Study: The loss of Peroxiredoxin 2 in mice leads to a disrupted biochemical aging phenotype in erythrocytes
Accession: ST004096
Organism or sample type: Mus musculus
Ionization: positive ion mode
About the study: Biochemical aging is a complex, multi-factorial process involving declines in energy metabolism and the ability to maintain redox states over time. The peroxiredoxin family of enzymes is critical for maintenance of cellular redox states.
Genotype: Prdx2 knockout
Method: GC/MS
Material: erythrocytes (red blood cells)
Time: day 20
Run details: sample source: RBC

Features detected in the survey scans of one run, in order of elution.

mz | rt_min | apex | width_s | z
329.5 | 13.07 | 7.1e4 | 1 | -
83.2 | 13.07 | 6.8e4 | 1 | -
102.9 | 13.07 | 6.7e4 | 2 | -
131.0 | 13.07 | 6.0e4 | 2 | -
72.4 | 13.08 | 1.4e5 | 1 | -
221.1 | 13.08 | 7.2e4 | 2 | -
355.2 | 13.08 | 6.0e4 | 2 | -
325.0 | 13.08 | 5.8e4 | 1 | -
206.5 | 13.09 | 1.7e5 | 2 | -
95.2 | 13.09 | 6.0e4 | 4 | -
146.5 | 13.09 | 1.1e5 | 1 | -
191.0 | 13.10 | 9.3e4 | 5 | -
283.0 | 13.10 | 7.0e4 | 2 | -
149.1 | 13.11 | 2.5e5 | 2 | 1
57.2 | 13.11 | 1.1e5 | 1 | -
148.1 | 13.11 | 8.9e4 | 2 | -
70.2 | 13.11 | 7.2e4 | 1 | -
148.7 | 13.11 | 1.0e5 | 2 | -
71.1 | 13.11 | 6.0e4 | 2 | -
299.2 | 13.12 | 8.7e4 | 2 | -
72.0 | 13.12 | 6.2e4 | 4 | -
193.1 | 13.12 | 7.4e4 | 2 | -
341.9 | 13.13 | 6.6e4 | 1 | -
66.0 | 13.13 | 5.8e4 | 3 | -
204.1 | 13.14 | 7.5e4 | 1 | -
282.2 | 13.14 | 6.1e4 | 4 | -
355.2 | 13.14 | 5.8e4 | 1 | -
206.0 | 13.15 | 7.7e4 | 1 | -
117.1 | 13.17 | 8.8e4 | 2 | -
67.0 | 13.17 | 7.1e4 | 2 | -
191.2 | 13.17 | 8.5e4 | 2 | -
59.1 | 13.17 | 7.5e4 | 1 | -
77.2 | 13.18 | 9.4e4 | 2 | -
129.4 | 13.18 | 6.3e4 | 4 | -
72.6 | 13.19 | 2.2e5 | 2 | -
145.6 | 13.19 | 6.5e4 | 3 | -
205.6 | 13.21 | 8.4e4 | 2 | -
77.0 | 13.21 | 8.2e4 | 3 | -
342.1 | 13.21 | 6.4e4 | 1 | -
129.0 | 13.21 | 7.7e4 | 3 | -
